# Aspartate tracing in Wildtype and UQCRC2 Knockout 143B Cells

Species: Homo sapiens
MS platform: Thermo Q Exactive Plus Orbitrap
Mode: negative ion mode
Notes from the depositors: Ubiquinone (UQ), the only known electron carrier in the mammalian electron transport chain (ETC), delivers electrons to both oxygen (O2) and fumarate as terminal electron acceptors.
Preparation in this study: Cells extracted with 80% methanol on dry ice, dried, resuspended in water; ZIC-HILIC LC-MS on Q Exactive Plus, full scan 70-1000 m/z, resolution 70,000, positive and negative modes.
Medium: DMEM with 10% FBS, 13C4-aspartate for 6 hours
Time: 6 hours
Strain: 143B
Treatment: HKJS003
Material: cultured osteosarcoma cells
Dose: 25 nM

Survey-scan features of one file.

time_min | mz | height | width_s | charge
9.39 | 798.052 | 2.6e4 | 7 | -
9.39 | 444.102 | 2.6e4 | 10 | -
9.39 | 72.008 | 2.5e4 | 7 | -
9.40 | 346.893 | 3.0e4 | 12 | -
9.40 | 467.150 | 2.3e4 | 10 | 1
9.42 | 228.957 | 1.8e5 | 13 | -
9.42 | 130.094 | 1.4e5 | 13 | -
9.42 | 150.039 | 7.2e4 | 15 | -
9.42 | 98.972 | 2.8e4 | 12 | -
9.42 | 99.924 | 2.8e4 | 16 | -
9.42 | 113.034 | 2.3e4 | 22 | -
9.42 | 258.038 | 1.9e5 | 13 | -
9.42 | 440.911 | 2.9e4 | 10 | -
9.44 | 73.028 | 2.2e5 | 16 | -
9.44 | 324.945 | 2.1e5 | 14 | -
9.44 | 103.039 | 9.4e4 | 23 | -
9.44 | 399.009 | 7.4e4 | 9 | -
9.44 | 133.990 | 6.8e4 | 145 | -
9.44 | 477.077 | 6.5e4 | 14 | 1
9.44 | 380.078 | 4.3e4 | 12 | 1
9.44 | 190.972 | 3.6e4 | 12 | -
9.44 | 94.991 | 3.6e4 | 10 | -
9.44 | 136.862 | 3.4e4 | 13 | -
9.44 | 114.934 | 3.1e4 | 10 | -
9.44 | 142.094 | 2.4e4 | 6 | -
9.45 | 511.106 | 4.3e4 | 16 | -
9.45 | 489.993 | 2.4e4 | 15 | -
9.47 | 80.964 | 1.0e5 | 10 | -
9.47 | 360.970 | 5.8e4 | 10 | -
9.47 | 201.112 | 5.6e4 | 401 | -
9.47 | 251.003 | 4.8e4 | 9 | -
9.47 | 402.922 | 3.8e4 | 13 | -
9.47 | 120.044 | 2.8e4 | 13 | -
9.47 | 274.104 | 1.2e5 | 13 | 1
9.47 | 445.122 | 7.0e4 | 10 | 1
9.47 | 328.980 | 3.9e4 | 12 | -
9.49 | 74.992 | 1.0e5 | 20 | -
9.49 | 257.114 | 8.0e4 | 12 | -
9.49 | 203.066 | 7.5e4 | 26 | -
9.49 | 125.899 | 6.5e4 | 10 | -
9.49 | 363.098 | 6.0e4 | 12 | -
9.49 | 168.049 | 4.6e4 | 16 | -
9.49 | 498.057 | 4.1e4 | 13 | -
9.49 | 143.034 | 4.1e4 | 115 | -
9.49 | 178.959 | 4.1e4 | 12 | -
9.49 | 150.001 | 3.7e4 | 38 | -
9.49 | 120.055 | 3.6e4 | 15 | -
9.49 | 77.968 | 3.3e4 | 29 | -
9.49 | 156.138 | 3.0e4 | 6 | -
9.49 | 172.097 | 2.4e4 | 15 | -
9.49 | 179.055 | 2.3e4 | 9 | -
9.49 | 253.050 | 2.0e5 | 13 | -
9.51 | 145.060 | 2.3e5 | 9 | -
9.51 | 134.893 | 1.3e5 | 36 | -
9.51 | 195.905 | 5.1e4 | 16 | -
9.51 | 108.020 | 4.6e4 | 9 | -
9.51 | 203.019 | 4.2e4 | 20 | -
9.51 | 202.071 | 3.8e4 | 28 | -
9.51 | 117.927 | 3.7e4 | 22 | -
9.51 | 237.870 | 2.9e4 | 10 | -
9.51 | 240.870 | 2.9e4 | 17 | -
9.51 | 170.832 | 2.7e4 | 7 | -
9.51 | 82.953 | 2.6e4 | 15 | -
9.51 | 183.065 | 2.5e4 | 7 | -
9.51 | 134.959 | 2.5e4 | 7 | -
9.52 | 233.077 | 1.5e5 | 10 | -
9.52 | 406.902 | 2.7e4 | 10 | -
9.54 | 172.957 | 1.8e5 | 10 | -
9.54 | 229.082 | 1.4e5 | 9 | -
9.54 | 140.070 | 5.4e4 | 22 | -
9.54 | 297.106 | 5.0e4 | 10 | 1
9.54 | 208.934 | 4.2e4 | 7 | -
9.54 | 344.032 | 3.4e4 | 12 | -
9.54 | 140.964 | 3.2e4 | 7 | -
9.54 | 149.055 | 2.7e4 | 9 | -
9.54 | 167.043 | 2.7e4 | 12 | -
9.54 | 122.984 | 2.5e4 | 6 | -
9.54 | 328.058 | 1.7e5 | 13 | 1
9.54 | 328.046 | 3.0e4 | 15 | 1
9.54 | 350.040 | 2.7e4 | 9 | -
9.54 | 232.924 | 2.3e4 | 10 | -
9.56 | 154.946 | 1.2e5 | 12 | -
9.56 | 260.088 | 9.9e4 | 13 | -
9.56 | 239.016 | 6.9e4 | 11 | -
9.56 | 185.056 | 4.3e4 | 12 | -
9.59 | 111.007 | 1.8e5 | 15 | -
9.59 | 125.899 | 6.8e4 | 7 | -
9.59 | 219.061 | 6.5e4 | 9 | -
9.59 | 157.128 | 6.4e4 | 17 | -
9.59 | 90.932 | 5.6e4 | 26 | -
9.59 | 154.997 | 4.7e4 | 12 | -
9.59 | 176.941 | 3.8e4 | 6 | -
9.59 | 270.968 | 3.8e4 | 10 | -
9.59 | 336.061 | 2.6e4 | 12 | -
9.59 | 286.012 | 2.5e4 | 12 | -
9.59 | 133.086 | 2.5e4 | 15 | -
9.59 | 264.973 | 2.3e4 | 4 | -
9.59 | 272.883 | 4.2e4 | 12 | -
9.59 | 347.039 | 3.2e4 | 15 | -
9.59 | 348.970 | 2.7e4 | 9 | -
9.61 | 189.003 | 1.2e5 | 19 | -
9.61 | 136.948 | 1.0e5 | 7 | -
9.61 | 252.924 | 6.2e4 | 4 | -
9.61 | 148.023 | 5.6e4 | 12 | -
9.61 | 118.950 | 5.1e4 | 9 | -
9.61 | 306.989 | 5.1e4 | 10 | -
9.61 | 280.035 | 4.9e4 | 10 | -
9.61 | 536.095 | 3.9e4 | 8 | -
9.61 | 231.027 | 3.1e4 | 12 | -
9.61 | 446.009 | 3.0e4 | 6 | -
9.61 | 288.949 | 2.7e4 | 15 | -
9.61 | 99.018 | 2.5e4 | 19 | -
9.61 | 373.101 | 2.5e4 | 6 | -
9.61 | 384.966 | 2.4e4 | 7 | -
9.62 | 234.913 | 1.0e5 | 6 | -
9.62 | 426.035 | 5.4e4 | 6 | -
9.62 | 276.895 | 4.5e4 | 6 | -
9.62 | 326.934 | 3.5e4 | 5 | -
9.62 | 386.955 | 3.4e4 | 4 | -
9.62 | 328.937 | 3.4e4 | 6 | -
9.62 | 312.890 | 3.0e4 | 5 | -
9.64 | 130.094 | 1.5e5 | 159 | -
9.64 | 274.872 | 6.0e4 | 4 | -
9.64 | 284.947 | 5.4e4 | 4 | -
9.64 | 216.915 | 5.2e4 | 7 | -
9.64 | 459.031 | 3.1e4 | 4 | -
9.64 | 151.075 | 2.8e4 | 16 | -
9.64 | 238.898 | 2.8e4 | 9 | -
9.64 | 186.157 | 2.7e4 | 13 | -
9.64 | 187.106 | 2.5e4 | 6 | -
9.64 | 314.880 | 1.1e5 | 6 | -
9.64 | 404.053 | 1.0e5 | 8 | -
9.64 | 356.861 | 7.6e4 | 5 | -
9.64 | 296.869 | 6.9e4 | 5 | -
9.64 | 434.850 | 5.8e4 | 8 | -
9.64 | 555.203 | 2.4e4 | 6 | -
9.66 | 394.845 | 8.1e4 | 7 | -
9.66 | 110.974 | 7.1e4 | 19 | -
9.66 | 314.892 | 5.6e4 | 9 | -
9.66 | 434.864 | 4.9e4 | 7 | -
9.66 | 163.060 | 4.4e4 | 23 | -
9.66 | 165.054 | 3.2e4 | 19 | -
9.66 | 93.000 | 3.0e4 | 28 | -
9.66 | 237.901 | 2.9e4 | 7 | -
9.66 | 255.912 | 2.9e4 | 9 | -
9.66 | 296.882 | 2.8e4 | 13 | -
9.66 | 92.024 | 2.8e4 | 15 | -
9.66 | 112.050 | 2.6e4 | 9 | -
9.66 | 256.909 | 2.3e4 | 3 | -
9.66 | 326.988 | 1.5e5 | 8 | -
9.66 | 552.802 | 6.0e4 | 9 | -
9.66 | 454.838 | 4.5e4 | 7 | -
9.66 | 576.760 | 3.2e4 | 23 | -
9.68 | 412.882 | 2.0e5 | 24 | -
9.68 | 198.917 | 1.7e5 | 82 | -
9.68 | 308.057 | 1.7e5 | 90 | -
9.68 | 480.981 | 1.4e5 | 10 | 1
9.68 | 139.006 | 1.0e5 | 10 | -
9.68 | 474.812 | 8.6e4 | 26 | 1
9.68 | 475.989 | 4.9e4 | 15 | -
9.68 | 211.133 | 4.0e4 | 51 | -
9.68 | 179.883 | 4.0e4 | 15 | -
9.68 | 109.028 | 3.9e4 | 33 | -
9.68 | 406.034 | 3.8e4 | 29 | -
9.68 | 448.910 | 3.7e4 | 12 | -
9.68 | 137.023 | 3.6e4 | 15 | -
9.68 | 364.944 | 3.4e4 | 6 | -
9.68 | 322.044 | 3.4e4 | 17 | -
9.68 | 108.020 | 3.2e4 | 9 | -
9.68 | 532.826 | 3.0e4 | 9 | -
9.68 | 126.018 | 2.8e4 | 6 | -
9.68 | 246.073 | 2.5e4 | 10 | -
9.68 | 424.965 | 2.3e4 | 6 | -
9.69 | 446.820 | 5.0e4 | 26 | -
9.69 | 376.835 | 2.7e4 | 10 | -
9.71 | 96.976 | 5.4e4 | 6 | -
9.71 | 287.994 | 3.6e4 | 13 | -
9.71 | 452.801 | 3.4e4 | 26 | -
9.71 | 350.934 | 3.0e4 | 12 | -
9.71 | 105.934 | 2.9e4 | 10 | -
9.71 | 573.965 | 2.6e4 | 31 | -
9.73 | 96.965 | 1.7e5 | 6 | -
9.73 | 125.899 | 7.7e4 | 10 | -
9.73 | 96.962 | 5.3e4 | 12 | -
9.73 | 96.999 | 4.1e4 | 6 | -
9.73 | 84.008 | 3.2e4 | 7 | -
9.73 | 597.911 | 2.8e4 | 20 | -
9.73 | 119.033 | 2.6e4 | 15 | -
9.73 | 266.151 | 2.5e4 | 17 | -
9.74 | 260.025 | 5.1e4 | 25 | -
9.74 | 413.870 | 4.5e4 | 33 | -
9.74 | 504.011 | 3.6e4 | 35 | -
9.74 | 510.844 | 3.6e4 | 25 | 1
9.74 | 456.801 | 2.3e4 | 17 | -
9.76 | 135.944 | 1.4e5 | 29 | -
9.76 | 534.804 | 1.1e5 | 23 | -
9.76 | 330.879 | 7.5e4 | 26 | -
9.76 | 137.939 | 6.2e4 | 16 | -
9.76 | 78.934 | 4.8e4 | 9 | -
9.76 | 78.964 | 4.0e4 | 9 | -
